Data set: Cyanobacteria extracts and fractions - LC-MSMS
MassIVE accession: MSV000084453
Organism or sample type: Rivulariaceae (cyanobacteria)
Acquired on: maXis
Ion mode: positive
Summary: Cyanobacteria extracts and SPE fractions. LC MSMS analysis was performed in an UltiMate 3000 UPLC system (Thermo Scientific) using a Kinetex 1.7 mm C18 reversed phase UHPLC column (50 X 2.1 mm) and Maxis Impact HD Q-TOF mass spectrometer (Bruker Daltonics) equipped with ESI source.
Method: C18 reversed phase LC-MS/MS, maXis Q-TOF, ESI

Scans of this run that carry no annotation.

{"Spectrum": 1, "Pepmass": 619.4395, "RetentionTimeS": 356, "MZ": [287.9330, 289.9307, 331.9423, 351.9502, 353.9461, 393.9635, 395.9604, 413.9706, 415.9654, 455.9809, 457.9794, 475.9902, 477.9850, 540.0045, 541.0057, 558.0153, 619.4398], "relInt": [23, 30, 62, 46, 30, 108, 24, 69, 71, 111, 33, 113, 197, 548, 49, 195, 999]}

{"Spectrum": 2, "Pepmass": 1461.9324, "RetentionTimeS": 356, "MZ": [97.0343, 223.1503, 263.1886, 693.3882, 881.5262, 1397.8969, 1457.9052, 1458.9083, 1459.9141, 1461.9302], "relInt": [16, 35, 32, 18, 21, 16, 178, 270, 405, 999]}

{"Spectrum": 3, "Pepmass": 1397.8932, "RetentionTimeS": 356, "MZ": [123.0527, 155.0835, 223.1507, 263.1854, 1393.8674, 1394.8788, 1395.8857, 1397.8964], "relInt": [26, 25, 88, 42, 69, 125, 505, 999]}

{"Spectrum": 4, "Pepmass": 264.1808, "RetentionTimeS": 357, "MZ": [120.0157, 137.0205, 138.0240, 152.0455, 264.1796], "relInt": [122, 999, 67, 717, 70]}

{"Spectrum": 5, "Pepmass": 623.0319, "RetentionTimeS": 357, "MZ": [289.9305, 331.9422, 351.9495, 353.9465, 393.9628, 413.9709, 415.9659, 455.9833, 457.9781, 475.9886, 477.9857, 540.0045, 541.0054, 558.0159, 619.4369, 620.4448, 621.4439, 623.0322], "relInt": [49, 81, 61, 45, 180, 101, 120, 171, 40, 172, 306, 805, 103, 237, 93, 119, 40, 999]}

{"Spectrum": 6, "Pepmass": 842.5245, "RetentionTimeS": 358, "MZ": [96.9963, 101.0283, 123.0517, 129.0271, 145.0745, 155.0826, 161.0570, 183.1154, 205.1400, 223.1509, 231.1570, 249.1685, 293.1997, 305.2357, 341.2377, 359.2492, 409.2984, 563.3721, 579.3668, 581.3819, 595.3937, 611.3937, 613.4111, 629.4045, 631.4194, 647.4182, 681.4593, 697.4546], "relInt": [176, 638, 249, 171, 175, 424, 249, 756, 170, 999, 205, 873, 171, 187, 271, 290, 170, 244, 194, 227, 175, 192, 289, 276, 474, 258, 282, 265]}

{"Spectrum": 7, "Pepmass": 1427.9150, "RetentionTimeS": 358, "MZ": [223.1499, 263.1864, 677.4338, 1423.9150, 1424.9177, 1425.9102, 1427.9164], "relInt": [74, 62, 48, 577, 929, 936, 999]}

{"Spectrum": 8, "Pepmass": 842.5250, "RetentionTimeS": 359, "MZ": [96.9961, 101.0283, 121.0722, 123.0515, 129.0270, 155.0821, 161.0567, 181.1011, 183.1167, 205.1385, 223.1514, 231.1566, 249.1685, 293.1985, 341.2372, 359.2497, 391.2802, 545.3614, 563.3727, 579.3700, 595.4006, 613.4097, 629.4080, 631.4231, 632.4266, 647.4169, 681.4596, 697.4565], "relInt": [253, 872, 208, 361, 303, 597, 293, 227, 984, 258, 988, 268, 999, 233, 205, 312, 209, 218, 235, 223, 257, 293, 297, 345, 223, 291, 293, 316]}

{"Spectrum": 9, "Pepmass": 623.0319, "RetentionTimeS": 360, "MZ": [269.9228, 289.9298, 331.9415, 351.9496, 393.9626, 395.9602, 413.9711, 415.9660, 455.9837, 457.9771, 475.9901, 477.9851, 478.9833, 540.0038, 541.0062, 558.0145, 623.0311], "relInt": [39, 74, 97, 57, 168, 37, 109, 99, 160, 50, 171, 317, 37, 918, 115, 284, 999]}

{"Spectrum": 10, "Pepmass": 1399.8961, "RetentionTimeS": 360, "MZ": [123.0532, 129.0639, 135.0896, 145.0758, 155.0829, 161.1069, 183.1162, 205.1384, 215.1473, 223.1507, 245.1737, 263.1855, 267.2163, 289.2033, 295.2129, 307.2140, 319.2530, 373.2637, 405.2929, 425.2957, 443.3097, 457.3260, 475.3365, 1299.8589, 1395.8816, 1396.8882, 1397.8951, 1399.8966], "relInt": [13, 12, 10, 9, 12, 9, 13, 11, 10, 60, 9, 57, 18, 12, 10, 28, 10, 13, 11, 16, 10, 15, 20, 11, 70, 137, 219, 999]}

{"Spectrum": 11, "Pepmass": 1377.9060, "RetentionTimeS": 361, "MZ": [123.0519, 155.0829, 183.1166, 223.1511, 249.1694, 279.2179, 293.1982, 305.2349, 341.2372, 359.2486, 391.2740, 409.2999, 415.2434, 427.3130, 563.3715, 579.3680, 581.3824, 595.3968, 613.4108, 614.4155, 629.4036, 631.4199, 647.4155, 648.4175, 663.4498, 679.4428, 681.4600, 697.4524], "relInt": [262, 387, 236, 999, 860, 178, 229, 244, 195, 283, 180, 201, 186, 211, 304, 203, 240, 212, 346, 223, 328, 547, 325, 199, 246, 238, 406, 365]}

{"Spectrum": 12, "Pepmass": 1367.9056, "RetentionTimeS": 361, "MZ": [123.0523, 135.0899, 175.1253, 183.1164, 191.1225, 205.1402, 223.1517, 224.1530, 245.1733, 263.1857, 267.2173, 295.2137, 307.2147, 361.2642, 373.2660, 405.2936, 457.3255, 475.3384, 633.4002, 1015.6256, 1281.8528, 1282.8489, 1299.8585, 1300.8608, 1363.8975, 1364.8943, 1365.8883, 1367.8911], "relInt": [217, 143, 136, 270, 157, 138, 958, 193, 181, 999, 266, 159, 349, 186, 191, 225, 172, 166, 161, 191, 178, 140, 252, 185, 175, 296, 266, 204]}

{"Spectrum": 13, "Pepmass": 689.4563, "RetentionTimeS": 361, "MZ": [93.0366, 95.0170, 97.0333, 99.0491, 107.0545, 109.0708, 119.0568, 123.0513, 129.0644, 135.0907, 137.0678, 145.0776, 147.0899, 151.0872, 155.0821, 163.0874, 165.1068, 181.1002, 183.1173, 187.1257, 191.1228, 205.1403, 223.1506, 231.1579, 249.1692, 263.1831, 293.1984, 359.2486], "relInt": [164, 289, 203, 195, 152, 211, 200, 391, 209, 215, 156, 271, 221, 174, 306, 154, 192, 162, 673, 172, 156, 178, 999, 193, 589, 158, 163, 164]}

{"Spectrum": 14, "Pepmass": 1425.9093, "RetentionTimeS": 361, "MZ": [111.0523, 123.0517, 151.0850, 155.0810, 159.0942, 163.0889, 179.1249, 183.1147, 191.1241, 205.1404, 215.1470, 223.1506, 224.1545, 251.1835, 261.1703, 263.1850, 264.1887, 267.2186, 289.2048, 295.2156, 313.2239, 351.2809, 405.2968, 595.3981, 1421.8982, 1422.9042, 1423.8994, 1425.9087], "relInt": [15, 22, 14, 19, 13, 14, 13, 21, 15, 18, 14, 111, 15, 13, 14, 50, 19, 35, 20, 15, 17, 14, 17, 16, 31, 66, 117, 999]}

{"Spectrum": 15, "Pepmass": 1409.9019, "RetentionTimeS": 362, "MZ": [183.1152, 223.1515, 263.1854, 373.2632, 495.3316, 709.4547, 710.4533, 713.4349, 714.4384, 723.4320, 1183.7056, 1405.8806, 1406.8849, 1407.8879, 1409.9021], "relInt": [7, 20, 10, 5, 8, 15, 6, 9, 8, 7, 6, 5, 7, 29, 999]}

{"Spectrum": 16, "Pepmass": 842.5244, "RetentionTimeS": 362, "MZ": [101.0278, 123.0521, 129.0266, 145.0760, 155.0816, 161.0569, 183.1167, 215.1454, 223.1505, 231.1571, 249.1688, 293.1980, 305.2353, 341.2371, 359.2490, 563.3700, 579.3678, 581.3859, 595.4010, 597.3779, 611.3941, 613.4083, 629.4055, 631.4208, 632.4227, 647.4141, 681.4580, 697.4549], "relInt": [632, 301, 231, 215, 555, 312, 756, 191, 999, 244, 978, 215, 240, 206, 380, 297, 228, 307, 195, 233, 209, 339, 245, 488, 215, 360, 313, 255]}

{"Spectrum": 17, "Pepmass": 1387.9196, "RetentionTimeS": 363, "MZ": [155.0820, 183.1152, 205.1389, 223.1512, 224.1552, 245.1748, 263.1859, 267.2174, 269.1252, 289.2035, 293.2332, 307.2150, 321.2312, 351.2798, 365.2237, 405.2943, 569.3810, 583.3632, 587.3929, 601.3725, 615.3889, 619.4200, 633.3995, 634.4023, 637.4316, 651.4450, 1383.9008, 1384.8977], "relInt": [78, 94, 76, 999, 150, 87, 392, 177, 77, 78, 76, 104, 74, 105, 70, 70, 115, 104, 134, 156, 74, 162, 237, 86, 69, 80, 79, 77]}

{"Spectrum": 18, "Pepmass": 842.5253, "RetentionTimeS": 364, "MZ": [101.0283, 123.0518, 129.0270, 155.0821, 161.0562, 181.1005, 183.1163, 223.1513, 224.1543, 231.1579, 249.1691, 250.1725, 293.1978, 305.2348, 341.2368, 359.2488, 409.2993, 427.3136, 563.3703, 579.3692, 581.3807, 597.3790, 613.4099, 629.4066, 631.4197, 647.4175, 681.4567, 697.4561], "relInt": [827, 365, 278, 531, 274, 273, 832, 964, 195, 232, 999, 207, 266, 239, 258, 421, 240, 191, 271, 211, 238, 193, 366, 269, 424, 301, 248, 244]}

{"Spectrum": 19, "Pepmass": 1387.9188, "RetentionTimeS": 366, "MZ": [123.0519, 155.0829, 183.1166, 191.1213, 223.1519, 224.1548, 237.1684, 245.1733, 263.1856, 267.2177, 289.2011, 307.2145, 319.2504, 321.2306, 351.2826, 373.2669, 405.2951, 423.3071, 569.3823, 587.3977, 619.4233, 633.4021, 651.4187, 669.4594, 1383.9067, 1384.9177, 1385.9114, 1387.9039], "relInt": [229, 217, 332, 139, 999, 161, 151, 149, 512, 272, 141, 214, 142, 138, 141, 183, 176, 142, 144, 145, 211, 205, 146, 133, 463, 364, 346, 131]}

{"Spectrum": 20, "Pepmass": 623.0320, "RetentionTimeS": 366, "MZ": [269.9223, 289.9301, 331.9428, 351.9507, 373.9573, 393.9642, 413.9696, 415.9671, 455.9826, 475.9890, 477.9853, 540.0043, 541.0071, 558.0146, 623.0326], "relInt": [36, 42, 76, 54, 36, 144, 110, 78, 125, 149, 263, 734, 74, 253, 999]}

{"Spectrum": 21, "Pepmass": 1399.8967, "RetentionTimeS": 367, "MZ": [183.1179, 223.1510, 224.1544, 263.1874, 307.2144, 641.4104, 691.4448, 1395.8904, 1396.8917, 1397.8907, 1399.8967], "relInt": [14, 42, 11, 22, 11, 11, 10, 47, 73, 245, 999]}

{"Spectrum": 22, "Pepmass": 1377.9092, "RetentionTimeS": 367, "MZ": [123.0518, 155.0819, 183.1166, 223.1518, 231.1578, 249.1684, 293.1974, 299.2086, 305.2367, 337.2623, 341.2377, 359.2493, 391.2788, 545.3597, 563.3709, 579.3678, 581.3834, 595.4004, 613.4110, 629.4079, 631.4197, 632.4240, 647.4150, 663.4479, 679.4400, 681.4577, 682.4634, 697.4545], "relInt": [229, 365, 181, 999, 174, 876, 208, 198, 192, 186, 189, 296, 174, 184, 232, 187, 258, 204, 331, 284, 503, 214, 319, 256, 193, 393, 179, 339]}

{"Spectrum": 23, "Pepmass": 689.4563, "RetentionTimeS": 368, "MZ": [95.0171, 97.0328, 107.0553, 121.0720, 123.0521, 135.0887, 139.0851, 145.0765, 147.0909, 149.1077, 155.0818, 159.0928, 161.1096, 163.0878, 165.1043, 179.1224, 181.1015, 183.1164, 187.1268, 205.1400, 213.1447, 223.1501, 231.1552, 249.1690, 263.1850, 293.1992, 341.2356, 359.2477], "relInt": [199, 218, 216, 208, 393, 213, 192, 329, 306, 210, 529, 340, 225, 204, 217, 240, 381, 857, 235, 264, 270, 999, 203, 839, 195, 298, 229, 291]}

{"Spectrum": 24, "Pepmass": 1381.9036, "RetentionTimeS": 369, "MZ": [123.0524, 223.1516, 249.1686, 1377.8802, 1378.8859, 1379.8915, 1381.9031], "relInt": [27, 91, 53, 77, 126, 648, 999]}

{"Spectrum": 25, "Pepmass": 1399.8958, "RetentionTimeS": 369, "MZ": [183.1153, 223.1502, 263.1862, 307.2152, 641.4077, 659.4225, 691.4420, 1395.8947, 1396.8927, 1397.8865, 1399.8953], "relInt": [30, 110, 73, 31, 39, 32, 54, 98, 142, 731, 999]}

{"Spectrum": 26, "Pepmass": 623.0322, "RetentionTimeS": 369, "MZ": [289.9306, 331.9429, 351.9499, 393.9626, 413.9697, 415.9659, 455.9831, 457.9773, 475.9893, 477.9849, 478.9850, 540.0041, 541.0076, 558.0154, 623.0318], "relInt": [47, 67, 41, 141, 107, 103, 131, 35, 143, 260, 37, 722, 73, 224, 999]}

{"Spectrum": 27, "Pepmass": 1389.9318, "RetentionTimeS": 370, "MZ": [123.0526, 129.0639, 147.0918, 155.0823, 173.0585, 183.1167, 205.1394, 223.1512, 224.1559, 225.1640, 245.1749, 263.1858, 267.2166, 269.1234, 289.2048, 293.2338, 295.2142, 319.2513, 321.2312, 339.2421, 351.2801, 373.2643, 405.2593, 405.2924, 569.3805, 587.3935, 619.4209, 669.4545], "relInt": [97, 77, 74, 126, 84, 91, 102, 999, 154, 79, 74, 370, 207, 73, 76, 88, 79, 73, 81, 99, 133, 71, 76, 121, 100, 147, 173, 73]}

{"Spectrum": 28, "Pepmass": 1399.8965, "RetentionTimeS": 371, "MZ": [123.0523, 155.0821, 183.1155, 205.1402, 223.1504, 245.1730, 263.1846, 267.2171, 405.2979, 627.4278, 641.4070, 659.4183, 677.4645, 1395.8877, 1396.8910, 1397.8920, 1399.8949], "relInt": [46, 49, 69, 36, 154, 33, 141, 75, 34, 40, 53, 48, 38, 174, 258, 811, 999]}

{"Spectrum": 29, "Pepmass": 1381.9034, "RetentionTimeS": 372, "MZ": [223.1517, 249.1701, 263.1877, 1377.8828, 1378.8745, 1379.8900, 1381.9033], "relInt": [65, 26, 32, 59, 125, 610, 999]}

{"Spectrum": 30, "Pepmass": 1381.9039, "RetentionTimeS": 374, "MZ": [223.1519, 1378.8800, 1379.8928, 1381.9016], "relInt": [61, 48, 999, 883]}

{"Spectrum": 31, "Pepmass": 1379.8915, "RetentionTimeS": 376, "MZ": [123.0513, 155.0829, 159.0929, 183.1163, 223.1514, 249.1686, 251.1117, 263.1846, 267.2171, 293.2000, 307.2145, 373.2666, 391.2729, 405.2934, 495.3227, 631.4196, 698.4247, 699.4396, 709.4539, 1153.6898, 1375.8737, 1376.8754, 1377.8796, 1379.8906], "relInt": [6, 11, 6, 7, 34, 14, 6, 18, 6, 6, 6, 6, 5, 6, 6, 6, 7, 7, 11, 5, 5, 7, 50, 999]}

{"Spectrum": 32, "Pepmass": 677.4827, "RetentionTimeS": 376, "MZ": [96.9951, 97.0315, 105.0390, 107.0538, 119.0569, 121.0717, 123.0509, 129.0277, 133.0752, 135.0885, 145.0763, 147.0915, 149.1077, 151.0879, 155.0827, 157.0762, 161.1070, 163.0886, 165.0701, 181.1004, 183.1178, 187.1272, 189.1071, 223.1523, 251.1130, 263.1839, 267.2163, 677.4836], "relInt": [6, 10, 9, 14, 7, 8, 14, 14, 7, 7, 9, 7, 8, 8, 8, 6, 10, 8, 7, 7, 11, 7, 8, 45, 6, 7, 8, 999]}

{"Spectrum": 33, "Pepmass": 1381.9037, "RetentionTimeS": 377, "MZ": [1379.8912, 1381.9027], "relInt": [999, 896]}

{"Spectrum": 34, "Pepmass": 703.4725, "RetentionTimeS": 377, "MZ": [107.0554, 109.0713, 123.0518, 133.0740, 135.0900, 145.0751, 147.0913, 149.1072, 155.0814, 159.0928, 161.1082, 163.0885, 165.1050, 181.0996, 183.1168, 191.1223, 195.1161, 223.1509, 245.1740, 263.1847, 267.2168, 289.2046, 307.2151, 355.2519, 373.2647, 700.4354, 701.4358, 701.9358], "relInt": [374, 334, 578, 271, 294, 302, 347, 478, 574, 275, 275, 264, 266, 371, 751, 360, 330, 999, 318, 874, 532, 378, 357, 290, 442, 326, 470, 330]}

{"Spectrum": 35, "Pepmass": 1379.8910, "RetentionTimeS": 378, "MZ": [223.1508, 249.1691, 263.1851, 495.3296, 693.4241, 695.4398, 709.4552, 1376.8715, 1377.8721, 1379.8910], "relInt": [15, 5, 8, 6, 5, 7, 9, 5, 36, 999]}

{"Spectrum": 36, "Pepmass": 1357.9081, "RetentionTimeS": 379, "MZ": [181.1021, 205.1392, 223.1516, 239.1480, 251.1125, 263.1860, 267.2180, 269.1240, 277.1302, 279.1801, 307.2148, 309.1594, 333.1964, 335.2470, 351.2796, 365.2227, 405.2556, 553.3517, 569.3848, 571.3621, 585.3772, 587.3932, 601.4123, 603.3880, 619.4207, 637.4304, 651.4487, 669.4558], "relInt": [180, 175, 999, 235, 179, 557, 209, 181, 158, 167, 160, 145, 286, 153, 152, 171, 197, 164, 195, 176, 169, 388, 147, 171, 375, 172, 195, 146]}

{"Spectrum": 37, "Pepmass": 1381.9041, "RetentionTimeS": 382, "MZ": [223.1516, 1377.8735, 1378.8788, 1379.8895, 1381.9052], "relInt": [24, 38, 74, 572, 999]}

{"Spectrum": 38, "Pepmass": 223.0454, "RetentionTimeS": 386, "MZ": [150.9994, 169.0115, 190.9802, 191.9801, 192.9749, 196.9544, 207.0135, 208.0133, 208.9927, 209.9936, 210.9905, 214.9679], "relInt": [42, 90, 676, 106, 50, 49, 852, 98, 999, 129, 105, 44]}

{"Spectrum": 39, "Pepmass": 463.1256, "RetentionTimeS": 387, "MZ": [149.0199, 167.0321, 207.0130, 208.0129, 223.0456, 224.0463, 225.0252, 226.0254, 227.0210, 266.9853, 281.0376, 282.0381, 283.0208, 284.9966, 297.0698, 299.0492, 300.0497, 301.0470, 355.0604], "relInt": [76, 78, 225, 41, 667, 153, 911, 209, 106, 81, 368, 99, 98, 158, 52, 999, 334, 154, 98]}

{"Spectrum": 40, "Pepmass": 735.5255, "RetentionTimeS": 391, "MZ": [735.5258], "relInt": [999]}

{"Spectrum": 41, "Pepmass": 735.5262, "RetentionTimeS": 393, "MZ": [735.5257], "relInt": [999]}

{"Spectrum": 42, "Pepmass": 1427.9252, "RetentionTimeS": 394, "MZ": [223.1506, 1423.9137, 1424.9172, 1425.9135, 1427.9231], "relInt": [61, 330, 619, 999, 926]}

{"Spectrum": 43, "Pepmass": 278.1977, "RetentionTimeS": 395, "MZ": [134.0328, 150.0301, 151.0379, 152.0411, 166.0629, 167.0667, 278.1977], "relInt": [44, 70, 999, 70, 709, 61, 134]}

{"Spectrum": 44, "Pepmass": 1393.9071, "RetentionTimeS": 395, "MZ": [123.0531, 135.0890, 155.0811, 161.1094, 175.1254, 183.1174, 191.1225, 223.1515, 245.1744, 263.1861, 264.1885, 267.2166, 277.2041, 295.2100, 307.2149, 308.2155, 319.2508, 373.2661, 391.2757, 405.2986, 423.3120, 457.3263, 473.3582, 1372.9507, 1389.9026, 1390.8986, 1391.8889, 1393.9041], "relInt": [25, 18, 30, 19, 20, 27, 17, 117, 30, 119, 27, 22, 18, 27, 37, 18, 18, 35, 20, 19, 18, 18, 22, 22, 37, 51, 89, 999]}

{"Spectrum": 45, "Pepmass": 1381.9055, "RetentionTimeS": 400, "MZ": [129.0265, 155.0826, 157.0221, 159.0936, 183.1178, 223.1517, 224.1565, 245.1753, 263.1862, 267.2157, 277.1309, 373.2319, 405.2567, 405.2896, 495.3184, 569.3806, 587.3910, 619.4174, 620.4235, 1377.9005, 1378.9076, 1379.8898, 1381.9022], "relInt": [16, 13, 12, 11, 18, 70, 12, 15, 46, 25, 12, 11, 17, 12, 12, 22, 16, 22, 11, 64, 104, 272, 999]}

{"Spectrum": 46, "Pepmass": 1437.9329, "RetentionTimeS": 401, "MZ": [495.3241, 709.4543, 751.4661, 1153.6970, 1433.8634, 1434.8746, 1435.8774, 1437.9333], "relInt": [8, 8, 9, 5, 5, 10, 12, 999]}

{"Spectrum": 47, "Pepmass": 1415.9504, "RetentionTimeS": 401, "MZ": [123.0517, 129.0271, 183.1165, 215.1456, 223.1514, 224.1544, 263.1866, 267.2157, 269.1266, 307.2135, 333.1954, 339.2420, 351.2792, 365.2227, 373.2314, 373.2643, 405.2571, 405.2908, 423.2687, 455.2963, 569.3847, 587.3952, 619.4195, 637.4329, 651.4479, 1411.9138, 1412.9202, 1413.9240], "relInt": [203, 428, 412, 234, 999, 173, 640, 364, 187, 241, 234, 182, 185, 240, 244, 222, 349, 214, 174, 241, 267, 273, 314, 168, 215, 456, 622, 399]}

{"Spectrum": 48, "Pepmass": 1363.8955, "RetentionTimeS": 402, "MZ": [121.0719, 123.0518, 155.0812, 157.0242, 183.1172, 205.1373, 215.1471, 219.1556, 223.1522, 233.1035, 245.1730, 249.1710, 263.1880, 269.1231, 281.1961, 289.2068, 359.2452, 563.3755, 595.4039, 613.4065, 631.4189, 632.4302, 663.4448, 681.4568, 695.4384, 1079.6602, 1361.8755, 1363.8960], "relInt": [6, 6, 16, 7, 13, 6, 9, 5, 29, 7, 7, 11, 16, 6, 7, 6, 7, 7, 6, 7, 17, 7, 7, 14, 12, 10, 26, 999]}

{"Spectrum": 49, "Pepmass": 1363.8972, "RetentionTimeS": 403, "MZ": [155.0831, 183.1172, 223.1509, 224.1530, 249.1684, 263.1846, 293.1975, 299.2159, 359.2480, 391.2784, 399.2479, 427.3119, 545.3513, 563.3699, 564.3752, 581.3845, 595.3965, 596.3974, 613.4080, 614.4189, 631.4189, 632.4262, 645.4294, 663.4481, 681.4556, 682.4608, 1361.8859, 1363.8967], "relInt": [107, 80, 193, 55, 168, 46, 60, 46, 75, 48, 52, 44, 47, 105, 54, 70, 72, 54, 123, 45, 158, 93, 45, 107, 122, 55, 72, 999]}

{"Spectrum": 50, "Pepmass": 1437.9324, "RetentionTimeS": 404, "MZ": [123.0529, 129.0270, 129.0643, 137.0698, 147.0902, 155.0813, 183.1136, 193.0672, 215.1475, 223.1514, 245.1716, 251.1114, 263.1861, 267.2177, 307.2146, 351.2828, 373.2669, 495.3234, 569.3840, 577.3873, 587.3929, 619.4254, 751.4745, 1378.9152, 1433.8579, 1434.8729, 1435.9191, 1437.9304], "relInt": [8, 5, 6, 5, 5, 7, 7, 6, 7, 27, 12, 5, 17, 11, 7, 5, 7, 16, 7, 5, 6, 7, 8, 7, 11, 19, 63, 999]}

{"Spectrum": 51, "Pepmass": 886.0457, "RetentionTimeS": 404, "MZ": [96.9961, 101.0282, 116.9890, 123.0525, 129.0268, 131.0064, 139.0124, 143.0445, 155.0816, 157.0252, 158.0292, 161.0570, 183.1162, 185.0230, 186.0265, 199.0406, 223.1503, 249.0814, 249.1688, 317.1663, 399.2449, 563.3715, 581.3818, 595.3995, 613.4088, 631.4192, 663.4514, 681.4594], "relInt": [592, 291, 72, 69, 136, 110, 72, 75, 126, 999, 88, 194, 102, 782, 69, 164, 209, 602, 199, 76, 78, 86, 92, 113, 122, 115, 99, 127]}
